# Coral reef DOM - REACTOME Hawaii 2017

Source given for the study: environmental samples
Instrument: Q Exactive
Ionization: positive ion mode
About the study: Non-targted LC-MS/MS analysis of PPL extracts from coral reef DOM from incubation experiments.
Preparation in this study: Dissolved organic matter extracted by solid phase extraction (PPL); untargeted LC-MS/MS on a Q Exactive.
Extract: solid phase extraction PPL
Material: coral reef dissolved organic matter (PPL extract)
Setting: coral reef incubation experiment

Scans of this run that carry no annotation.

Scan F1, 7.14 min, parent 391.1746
149.023 : 100;
391.173 : 53;
373.161 : 15;
327.159 : 13;
373.208 : 12;
167.034 : 10;
345.170 : 9;
299.164 : 8;
145.101 : 8;
91.054 : 8;
123.080 : 8;
183.117 : 8;
313.142 : 7;
267.138 : 7;
159.117 : 7;
309.148 : 7;
175.112 : 7;
133.101 : 7

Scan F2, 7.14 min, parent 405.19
405.190 : 100;
387.181 : 28;
341.175 : 22;
369.168 : 22;
359.185 : 16;
211.112 : 15;
107.085 : 14;
323.165 : 14;
213.128 : 13;
145.101 : 13;
183.117 : 12;
309.148 : 12;
313.143 : 12;
121.101 : 12;
203.106 : 12;
133.101 : 12;
95.085 : 12;
109.065 : 12

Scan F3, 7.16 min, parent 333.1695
333.169 : 100;
315.158 : 42;
287.164 : 31;
269.153 : 26;
171.117 : 19;
107.086 : 18;
185.133 : 17;
135.080 : 17;
273.148 : 16;
297.148 : 16;
157.101 : 16;
119.086 : 16;
255.139 : 15;
159.117 : 15;
227.143 : 15;
315.122 : 15;
241.123 : 15;
199.112 : 14

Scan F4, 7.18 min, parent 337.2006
235.133 : 100;
337.201 : 96;
151.076 : 35;
97.029 : 32;
319.153 : 17;
207.138 : 16;
189.128 : 15;
273.148 : 14;
231.138 : 12;
301.143 : 12;
319.191 : 11;
305.174 : 11;
175.112 : 11;
291.159 : 10;
217.123 : 10;
171.117 : 9;
259.134 : 9;
245.153 : 9

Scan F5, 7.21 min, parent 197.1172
119.086 : 100;
95.086 : 62;
137.096 : 54;
109.101 : 35;
93.070 : 28;
91.054 : 27;
151.112 : 21;
183.102 : 12;
147.081 : 10;
165.091 : 8;
121.065 : 6;
135.081 : 4;
123.080 : 4;
121.101 : 4;
81.070 : 4;
105.070 : 4;
179.107 : 4;
79.054 : 4

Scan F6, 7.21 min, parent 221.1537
123.081 : 100;
193.159 : 94;
221.153 : 75;
119.086 : 50;
133.101 : 44;
161.096 : 43;
203.107 : 43;
175.112 : 42;
161.132 : 37;
147.117 : 33;
137.060 : 30;
105.070 : 30;
175.148 : 24;
121.101 : 23;
133.065 : 22;
203.143 : 21;
161.060 : 21;
107.085 : 20

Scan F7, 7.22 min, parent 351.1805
351.178 : 100;
101.060 : 94;
287.164 : 61;
333.170 : 51;
315.159 : 45;
273.148 : 32;
269.154 : 30;
185.132 : 26;
245.154 : 26;
305.174 : 25;
227.143 : 25;
145.101 : 24;
121.101 : 24;
157.101 : 24;
119.085 : 23;
227.107 : 23;
107.086 : 23;
217.122 : 23

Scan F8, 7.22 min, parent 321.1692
321.169 : 100;
303.158 : 39;
257.154 : 24;
275.164 : 20;
261.148 : 15;
243.138 : 13;
285.148 : 13;
187.112 : 11;
159.116 : 11;
201.127 : 11;
215.107 : 11;
123.080 : 11;
173.133 : 10;
135.080 : 10;
171.117 : 10;
105.070 : 10;
303.121 : 10;
229.158 : 9

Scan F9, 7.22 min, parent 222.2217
121.101 : 100;
205.195 : 61;
149.133 : 25;
81.070 : 24;
95.086 : 10;
109.101 : 10;
135.117 : 8;
93.070 : 8;
107.086 : 6;
123.117 : 4;
222.222 : 2

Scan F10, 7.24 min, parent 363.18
363.179 : 100;
345.169 : 65;
299.163 : 64;
327.158 : 43;
317.175 : 41;
285.148 : 27;
271.169 : 24;
257.154 : 24;
303.159 : 21;
161.096 : 18;
331.155 : 17;
243.137 : 16;
281.153 : 16;
239.143 : 16;
171.117 : 15;
187.112 : 15;
119.086 : 15;
91.054 : 15

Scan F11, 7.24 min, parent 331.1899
313.179 : 100;
331.190 : 51;
285.185 : 21;
157.101 : 15;
267.174 : 11;
295.169 : 9;
199.149 : 8;
285.149 : 8;
313.145 : 8;
183.117 : 7;
107.086 : 7;
171.117 : 6;
267.138 : 6;
135.117 : 5;
225.128 : 5;
239.180 : 5;
119.086 : 5;
197.132 : 5

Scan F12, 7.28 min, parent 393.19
393.190 : 100;
375.182 : 52;
357.170 : 44;
329.175 : 40;
315.159 : 34;
269.154 : 30;
91.054 : 27;
297.148 : 25;
107.086 : 24;
99.044 : 23;
149.096 : 23;
201.091 : 22;
145.101 : 22;
147.117 : 22;
287.164 : 22;
173.096 : 21;
109.065 : 21;
185.133 : 20

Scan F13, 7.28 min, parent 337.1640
235.133 : 100;
337.162 : 43;
151.075 : 30;
97.028 : 29;
319.154 : 27;
273.149 : 21;
189.127 : 16;
175.112 : 15;
171.116 : 15;
259.133 : 15;
123.080 : 14;
277.143 : 14;
291.159 : 14;
133.101 : 14;
301.143 : 13;
305.177 : 13;
245.153 : 13;
159.117 : 13

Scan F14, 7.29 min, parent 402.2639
171.117 : 100;
384.254 : 93;
402.263 : 64;
163.075 : 61;
173.133 : 53;
130.086 : 26;
337.216 : 21;
211.148 : 20;
112.076 : 19;
151.076 : 16;
95.049 : 12;
131.086 : 12;
145.101 : 12;
366.244 : 11;
93.070 : 9;
119.086 : 9;
111.044 : 9;
143.086 : 9

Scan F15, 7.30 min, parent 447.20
447.205 : 100;
107.085 : 26;
429.193 : 25;
411.181 : 19;
105.070 : 19;
412.191 : 19;
93.070 : 18;
157.102 : 18;
171.117 : 18;
267.139 : 18;
121.101 : 18;
81.070 : 17;
355.192 : 15;
109.065 : 11;
95.086 : 10;
163.075 : 10;
83.049 : 10;
119.086 : 10

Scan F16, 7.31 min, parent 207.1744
207.175 : 100;
111.080 : 45;
83.086 : 26;
151.112 : 22;
147.117 : 21;
161.133 : 20;
133.101 : 17;
119.086 : 17;
123.117 : 16;
109.101 : 15;
123.080 : 14;
121.101 : 12;
95.086 : 12;
161.096 : 11;
105.070 : 10;
149.133 : 10;
107.086 : 10;
147.081 : 10

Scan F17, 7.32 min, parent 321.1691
321.168 : 100;
303.158 : 50;
275.163 : 28;
261.148 : 26;
257.153 : 25;
243.138 : 21;
157.101 : 20;
233.152 : 19;
285.148 : 19;
173.097 : 18;
107.085 : 18;
159.117 : 17;
215.143 : 17;
201.128 : 15;
229.123 : 14;
171.117 : 14;
119.086 : 13;
145.101 : 12

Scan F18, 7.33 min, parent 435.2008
435.203 : 100;
417.190 : 35;
119.085 : 33;
399.180 : 28;
353.175 : 27;
371.183 : 26;
121.101 : 25;
161.096 : 25;
173.096 : 24;
109.065 : 24;
389.195 : 24;
107.085 : 23;
189.091 : 23;
133.101 : 22;
95.085 : 22;
163.075 : 22;
123.081 : 21;
157.101 : 20

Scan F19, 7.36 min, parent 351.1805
351.179 : 100;
333.170 : 65;
287.164 : 50;
315.158 : 45;
259.133 : 41;
305.174 : 38;
273.148 : 37;
133.101 : 36;
319.124 : 35;
227.143 : 33;
185.132 : 32;
107.086 : 31;
109.065 : 30;
259.168 : 30;
269.154 : 30;
159.117 : 29;
119.086 : 29;
145.101 : 29

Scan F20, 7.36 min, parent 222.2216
135.117 : 100;
205.195 : 30;
149.133 : 22;
121.101 : 20;
109.101 : 10;
95.086 : 9;
81.070 : 8;
123.117 : 7;
107.086 : 7;
93.070 : 6;
79.054 : 3

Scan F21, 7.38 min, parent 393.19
393.190 : 100;
375.180 : 52;
91.054 : 46;
357.169 : 33;
175.076 : 32;
329.174 : 30;
185.133 : 30;
205.084 : 30;
81.070 : 30;
109.065 : 28;
145.101 : 28;
157.102 : 27;
315.160 : 26;
105.070 : 26;
135.080 : 26;
173.096 : 25;
311.163 : 25;
347.185 : 25

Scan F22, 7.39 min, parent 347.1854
347.185 : 100;
329.174 : 40;
283.169 : 39;
301.179 : 25;
269.153 : 18;
329.139 : 16;
311.163 : 16;
107.086 : 15;
241.123 : 15;
171.116 : 15;
199.112 : 14;
301.142 : 14;
157.101 : 13;
255.137 : 12;
121.101 : 12;
109.065 : 12;
195.117 : 11;
159.117 : 11

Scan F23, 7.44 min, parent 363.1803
363.179 : 100;
345.170 : 56;
299.164 : 38;
317.175 : 34;
327.159 : 25;
271.169 : 24;
121.101 : 23;
285.148 : 22;
107.085 : 20;
257.154 : 19;
133.101 : 18;
97.065 : 16;
109.065 : 16;
243.138 : 16;
171.117 : 16;
157.101 : 15;
95.085 : 15;
145.101 : 15

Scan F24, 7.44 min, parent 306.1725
194.048 : 100;
148.043 : 79;
306.174 : 65;
270.243 : 38;
134.027 : 35;
176.038 : 18;
177.021 : 11;
289.143 : 10;
288.166 : 10;
184.207 : 9;
88.022 : 7;
87.044 : 7;
102.037 : 6;
288.232 : 6;
107.086 : 4;
288.130 : 3;
95.086 : 3;
121.102 : 3

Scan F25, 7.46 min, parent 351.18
351.179 : 100;
333.168 : 47;
287.164 : 38;
273.148 : 34;
121.065 : 32;
305.174 : 32;
315.158 : 31;
123.081 : 28;
119.086 : 26;
245.155 : 24;
173.096 : 24;
259.169 : 23;
145.101 : 23;
157.101 : 21;
109.101 : 21;
147.080 : 21;
249.111 : 20;
333.206 : 20

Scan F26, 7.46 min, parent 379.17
379.169 : 100;
343.153 : 40;
361.162 : 38;
315.158 : 33;
123.081 : 30;
255.138 : 30;
333.169 : 30;
301.143 : 29;
319.153 : 29;
107.085 : 27;
121.101 : 26;
361.202 : 24;
119.086 : 23;
157.101 : 23;
301.179 : 22;
269.153 : 22;
199.112 : 21;
347.149 : 20

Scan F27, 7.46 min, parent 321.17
321.168 : 100;
303.159 : 38;
257.153 : 25;
275.164 : 24;
243.137 : 23;
261.148 : 21;
285.148 : 20;
119.085 : 18;
157.102 : 17;
159.117 : 17;
107.086 : 16;
173.132 : 15;
303.195 : 14;
187.112 : 14;
123.081 : 14;
171.117 : 14;
201.127 : 13;
121.101 : 13

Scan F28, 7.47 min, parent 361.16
361.162 : 100;
343.154 : 31;
91.054 : 30;
129.018 : 27;
226.189 : 23;
315.158 : 22;
343.191 : 18;
269.153 : 17;
301.143 : 16;
225.185 : 14;
269.230 : 13;
185.081 : 13;
297.185 : 13;
157.102 : 12;
297.148 : 12;
315.196 : 11;
95.086 : 11;
145.101 : 11

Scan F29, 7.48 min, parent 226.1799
226.180 : 100;
180.175 : 75;
163.148 : 34;
81.070 : 24;
83.086 : 21;
95.085 : 20;
107.085 : 17;
121.101 : 16;
97.101 : 15;
208.169 : 13;
181.159 : 12;
93.070 : 10;
198.185 : 10;
173.132 : 9;
111.080 : 8;
124.112 : 7;
97.065 : 7;
138.128 : 6

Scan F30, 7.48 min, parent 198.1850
135.117 : 100;
152.143 : 89;
107.085 : 41;
153.127 : 41;
93.070 : 36;
97.065 : 29;
81.070 : 24;
95.085 : 21;
83.086 : 20;
170.154 : 18;
100.076 : 17;
79.054 : 16;
111.117 : 16;
121.101 : 14;
109.101 : 14;
111.080 : 13;
114.091 : 12;
180.137 : 10

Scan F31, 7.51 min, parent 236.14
236.143 : 100;
219.174 : 18;
200.201 : 15;
221.121 : 1;
158.068 : 1

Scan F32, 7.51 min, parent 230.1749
198.149 : 100;
135.117 : 34;
153.127 : 22;
152.143 : 18;
163.112 : 7;
107.085 : 7;
180.138 : 7;
97.065 : 6;
170.154 : 6;
93.070 : 5;
81.070 : 4;
95.085 : 4;
145.101 : 3;
121.101 : 3;
79.054 : 3;
111.117 : 3;
109.101 : 2;
181.122 : 2

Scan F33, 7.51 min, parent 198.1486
198.149 : 100;
135.117 : 81;
152.143 : 71;
153.127 : 35;
107.085 : 29;
93.070 : 23;
97.065 : 20;
170.154 : 17;
81.070 : 14;
95.085 : 13;
111.117 : 11;
100.076 : 11;
180.138 : 10;
79.054 : 10;
111.080 : 10;
163.112 : 9;
83.086 : 9;
114.091 : 9

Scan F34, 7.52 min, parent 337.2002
235.133 : 100;
337.200 : 98;
151.075 : 37;
97.028 : 35;
207.138 : 19;
189.127 : 14;
305.174 : 12;
175.112 : 9;
129.055 : 7;
217.122 : 7;
178.123 : 6;
319.190 : 6;
191.143 : 6;
123.080 : 6;
319.153 : 5;
273.148 : 4;
161.096 : 4;
291.158 : 4

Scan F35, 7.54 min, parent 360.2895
360.290 : 100;
225.185 : 75;
91.054 : 32;
268.227 : 16;
81.070 : 7;
136.112 : 6;
85.065 : 5;
95.085 : 5;
107.086 : 5;
101.060 : 4;
147.117 : 4;
109.101 : 3;
125.096 : 3;
207.174 : 3;
121.101 : 3;
119.085 : 3;
137.133 : 2;
123.117 : 2

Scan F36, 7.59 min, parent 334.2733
334.274 : 100;
91.054 : 40;
242.211 : 25

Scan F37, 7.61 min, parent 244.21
104.071 : 100;
85.101 : 9

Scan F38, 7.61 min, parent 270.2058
170.118 : 100;
252.196 : 36;
152.107 : 25;
124.112 : 15;
100.112 : 13;
83.086 : 7;
107.086 : 5;
125.096 : 3;
98.096 : 3;
79.054 : 2;
153.091 : 2

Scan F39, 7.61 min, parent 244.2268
244.227 : 100;
104.071 : 24;
85.101 : 2;
102.055 : 1

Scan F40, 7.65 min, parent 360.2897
225.185 : 100;
360.290 : 59;
91.054 : 12;
136.112 : 8;
95.086 : 7;
81.070 : 7;
135.117 : 6;
147.117 : 5;
97.065 : 5;
137.132 : 5;
292.198 : 4;
268.227 : 4;
85.065 : 4;
107.085 : 4;
109.101 : 4;
93.070 : 4;
123.080 : 3;
123.116 : 3

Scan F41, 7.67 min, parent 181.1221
181.122 : 100;
121.101 : 24;
107.085 : 24;
153.091 : 12;
149.096 : 10;
93.070 : 6;
163.112 : 4;
79.054 : 3;
105.070 : 3;
123.080 : 3;
171.101 : 2;
121.065 : 2;
125.060 : 2;
135.117 : 2;
131.086 : 2;
145.101 : 2;
125.096 : 1;
81.070 : 1

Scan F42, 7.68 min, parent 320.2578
320.258 : 100;
91.054 : 43;
228.196 : 29

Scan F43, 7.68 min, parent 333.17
333.168 : 100;
315.158 : 40;
287.163 : 39;
269.153 : 31;
315.195 : 25;
213.127 : 20;
255.138 : 19;
157.101 : 19;
241.159 : 18;
273.148 : 18;
297.147 : 18;
95.085 : 17;
133.101 : 17;
185.132 : 16;
199.111 : 15;
171.117 : 15;
145.101 : 15;
107.085 : 15

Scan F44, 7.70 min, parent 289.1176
289.117 : 100;
271.107 : 34;
243.113 : 22;
221.153 : 9;
261.123 : 9;
251.116 : 9;
271.168 : 9;
271.133 : 8;
271.224 : 8;
95.086 : 8;
229.121 : 8;
243.137 : 7;
187.112 : 6;
159.117 : 5;
225.127 : 5;
183.117 : 5;
157.102 : 5;
145.102 : 5

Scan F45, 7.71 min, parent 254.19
254.190 : 100;
198.081 : 87;
91.032 : 3

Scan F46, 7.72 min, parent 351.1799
351.178 : 100;
333.169 : 51;
287.163 : 42;
315.158 : 39;
121.101 : 35;
189.128 : 33;
273.148 : 33;
269.153 : 29;
107.086 : 27;
187.112 : 26;
333.205 : 26;
319.153 : 25;
213.127 : 25;
171.117 : 25;
133.101 : 25;
119.085 : 24;
231.138 : 24;
259.169 : 24

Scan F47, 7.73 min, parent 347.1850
347.184 : 100;
329.174 : 40;
283.169 : 26;
301.179 : 24;
311.164 : 20;
329.138 : 18;
171.117 : 18;
95.085 : 18;
157.101 : 17;
283.132 : 17;
269.153 : 16;
159.117 : 15;
201.127 : 14;
173.096 : 14;
255.137 : 14;
287.164 : 13;
121.101 : 13;
199.111 : 13

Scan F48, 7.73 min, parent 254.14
198.081 : 100;
91.032 : 4;
83.060 : 2;
172.097 : 2

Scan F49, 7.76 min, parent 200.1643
81.070 : 100;
95.085 : 100;
147.117 : 64;
85.065 : 57;
165.127 : 47;
183.138 : 23;
123.117 : 17;
119.086 : 16;
105.070 : 16;
121.101 : 13;
99.080 : 11;
137.132 : 11;
91.054 : 10;
97.065 : 9;
200.164 : 9;
83.086 : 7;
107.086 : 6;
79.054 : 6

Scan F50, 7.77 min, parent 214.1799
214.181 : 100;
81.070 : 50;
95.086 : 42;
147.117 : 29;
197.153 : 20;
182.155 : 19;
105.070 : 15;
119.086 : 15;
165.128 : 13;
121.101 : 13;
179.143 : 13;
151.148 : 9;
109.101 : 9;
91.054 : 9;
161.132 : 8;
79.054 : 6;
107.086 : 6;
97.065 : 5

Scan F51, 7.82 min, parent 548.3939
548.395 : 100;
122.096 : 39;
182.118 : 34;
95.086 : 4;
296.222 : 3;
530.387 : 3;
105.070 : 2;
164.107 : 2;
109.064 : 1;
488.196 : 1;
94.065 : 1;
119.086 : 1;
123.080 : 1;
447.346 : 1;
81.070 : 1;
79.054 : 1;
111.081 : 1;
145.101 : 1

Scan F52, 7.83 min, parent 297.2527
198.149 : 100;
297.254 : 46;
100.112 : 32;
280.227 : 24;
152.144 : 22;
225.215 : 15;
180.138 : 13;
107.085 : 10;
95.086 : 9;
201.127 : 8;
261.190 : 8;
109.101 : 8;
97.065 : 7;
135.117 : 7;
145.101 : 7;
119.086 : 7;
93.070 : 7;
83.086 : 6

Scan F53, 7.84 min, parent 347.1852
347.184 : 100;
329.175 : 41;
301.179 : 33;
283.169 : 26;
95.086 : 18;
311.161 : 18;
157.101 : 17;
329.138 : 17;
269.153 : 17;
227.143 : 16;
287.164 : 16;
269.117 : 15;
171.117 : 15;
183.117 : 15;
301.142 : 14;
241.122 : 14;
107.085 : 14;
93.070 : 14

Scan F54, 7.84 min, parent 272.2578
272.259 : 100;
186.222 : 20;
87.044 : 19;
132.102 : 1;
114.092 : 1

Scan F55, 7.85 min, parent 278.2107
278.213 : 100;
95.085 : 74;
93.070 : 49;
81.070 : 43;
121.101 : 42;
147.117 : 41;
260.200 : 40;
109.101 : 39;
119.086 : 36;
105.070 : 35;
107.086 : 34;
91.054 : 31;
79.054 : 26;
133.101 : 24;
135.117 : 23;
191.179 : 22;
107.049 : 15;
145.101 : 13

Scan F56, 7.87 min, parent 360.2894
360.291 : 100;
81.070 : 38;
111.080 : 31;
87.044 : 29;
91.054 : 24;
123.117 : 24;
85.065 : 22;
225.185 : 21;
136.112 : 10;
207.175 : 9;
83.086 : 7;
268.227 : 6;
130.086 : 5;
95.086 : 5;
99.081 : 4;
123.081 : 3;
84.081 : 3;
189.068 : 3

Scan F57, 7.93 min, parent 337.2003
337.200 : 100;
235.133 : 86;
151.076 : 34;
97.028 : 23;
207.138 : 16;
189.128 : 14;
175.112 : 12;
319.190 : 12;
305.174 : 11;
123.080 : 10;
301.142 : 8;
319.152 : 8;
109.101 : 8;
259.134 : 8;
217.122 : 7;
171.117 : 7;
159.117 : 7;
133.101 : 7

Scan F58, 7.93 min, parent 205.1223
205.122 : 100;
121.101 : 19;
149.133 : 16;
85.028 : 14;
163.112 : 11;
145.101 : 11;
107.086 : 9;
135.117 : 8;
119.086 : 7;
93.070 : 7;
81.070 : 6;
109.101 : 6;
95.085 : 6;
131.085 : 5;
159.117 : 5;
187.112 : 4;
123.117 : 4;
105.070 : 3

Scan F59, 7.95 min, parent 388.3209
388.322 : 100;
91.054 : 34;
296.258 : 30;
109.101 : 1;
95.085 : 1

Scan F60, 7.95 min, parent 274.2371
274.238 : 100;
188.201 : 47;
87.044 : 32;
130.086 : 17;
256.206 : 14;
184.206 : 10;
121.101 : 6;
105.033 : 5;
152.143 : 4;
99.080 : 3;
256.170 : 3;
96.081 : 2;
242.247 : 2;
109.101 : 2;
81.070 : 2;
256.228 : 2;
107.085 : 2;
137.133 : 1

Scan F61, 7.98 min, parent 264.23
219.174 : 100;
264.232 : 39

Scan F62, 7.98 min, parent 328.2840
328.289 : 100;
143.070 : 93;
97.065 : 65;
125.060 : 62;
186.222 : 40;
85.029 : 3;
101.023 : 2

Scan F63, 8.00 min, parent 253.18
253.178 : 100;
221.154 : 33;
177.128 : 23;
179.106 : 19;
193.159 : 17;
123.080 : 15;
133.101 : 14;
119.086 : 13;
95.086 : 13;
235.169 : 13;
107.086 : 12;
99.080 : 11;
151.075 : 11;
235.133 : 10;
221.120 : 10;
175.112 : 9;
81.070 : 9;
93.070 : 9

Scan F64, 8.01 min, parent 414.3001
414.300 : 100;
96.081 : 93;
396.290 : 17;
98.096 : 8;
320.258 : 7;
81.057 : 5;
95.049 : 4;
94.065 : 3;
126.091 : 3;
80.050 : 3;
93.070 : 3;
109.065 : 3;
79.054 : 3;
107.085 : 2;
250.180 : 2;
378.280 : 2;
109.101 : 2

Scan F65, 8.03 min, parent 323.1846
323.183 : 100;
305.174 : 51;
245.153 : 41;
171.118 : 31;
119.085 : 30;
277.180 : 30;
133.101 : 30;
291.159 : 29;
287.164 : 29;
259.168 : 27;
123.081 : 25;
95.085 : 24;
217.123 : 24;
107.086 : 24;
109.101 : 24;
93.070 : 24;
203.106 : 24;
157.101 : 23

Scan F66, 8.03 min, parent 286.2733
286.273 : 100;
186.222 : 14;
101.060 : 12;
83.049 : 2;
146.117 : 1

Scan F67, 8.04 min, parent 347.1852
347.184 : 100;
329.174 : 36;
283.168 : 23;
301.178 : 23;
286.930 : 18;
275.914 : 16;
171.117 : 16;
315.159 : 15;
159.117 : 14;
187.112 : 14;
311.163 : 14;
109.101 : 14;
119.085 : 13;
241.159 : 12;
215.106 : 12;
157.101 : 12;
107.085 : 12;
241.122 : 12

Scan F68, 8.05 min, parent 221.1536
193.159 : 100;
221.154 : 90;
133.101 : 40;
161.096 : 31;
119.085 : 31;
161.133 : 27;
177.127 : 26;
203.143 : 23;
175.148 : 22;
107.085 : 19;
99.044 : 18;
105.070 : 18;
123.080 : 17;
147.117 : 16;
95.085 : 16;
91.054 : 15;
175.113 : 13;
165.091 : 12

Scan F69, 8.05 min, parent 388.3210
388.322 : 100;
91.054 : 37;
296.258 : 29;
123.117 : 2;
81.070 : 2;
107.085 : 2;
109.101 : 1;
95.086 : 1;
121.101 : 1;
119.086 : 1;
159.117 : 1

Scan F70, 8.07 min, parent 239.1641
221.154 : 100;
179.107 : 93;
239.166 : 90;
175.148 : 73;
133.101 : 71;
193.159 : 62;
111.044 : 60;
161.133 : 60;
119.085 : 59;
95.086 : 57;
123.080 : 56;
193.141 : 50;
107.086 : 50;
81.070 : 46;
121.101 : 46;
109.101 : 42;
161.096 : 41;
109.065 : 39

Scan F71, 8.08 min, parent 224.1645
224.165 : 100;
206.154 : 66;
164.107 : 20;
163.099 : 4;
178.123 : 4;
152.107 : 4;
150.091 : 3;
136.076 : 2;
124.076 : 2;
180.138 : 2;
148.075 : 2;
178.159 : 1

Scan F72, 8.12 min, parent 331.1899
203.107 : 100;
331.189 : 97;
313.178 : 14;
285.184 : 12;
171.080 : 8;
215.107 : 8;
227.144 : 7;
145.065 : 7;
157.101 : 7;
267.176 : 6;
271.168 : 5;
95.085 : 4;
229.122 : 4;
225.129 : 4;
285.147 : 4;
159.080 : 4;
173.096 : 4;
121.101 : 3

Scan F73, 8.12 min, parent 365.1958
347.185 : 100;
301.179 : 54;
273.185 : 42;
365.194 : 41;
291.195 : 34;
319.190 : 31;
147.117 : 30;
139.075 : 27;
111.081 : 27;
125.060 : 26;
283.168 : 25;
217.123 : 24;
100.112 : 24;
167.070 : 22;
266.175 : 20;
161.133 : 20;
81.070 : 18;
195.138 : 18

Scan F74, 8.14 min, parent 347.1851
347.185 : 100;
329.175 : 29;
301.180 : 24;
283.169 : 20;
311.161 : 16;
121.101 : 15;
107.085 : 15;
315.160 : 15;
287.164 : 14;
269.154 : 14;
95.086 : 13;
119.086 : 13;
199.111 : 13;
123.080 : 13;
109.065 : 13;
159.117 : 12;
109.101 : 12;
147.117 : 12
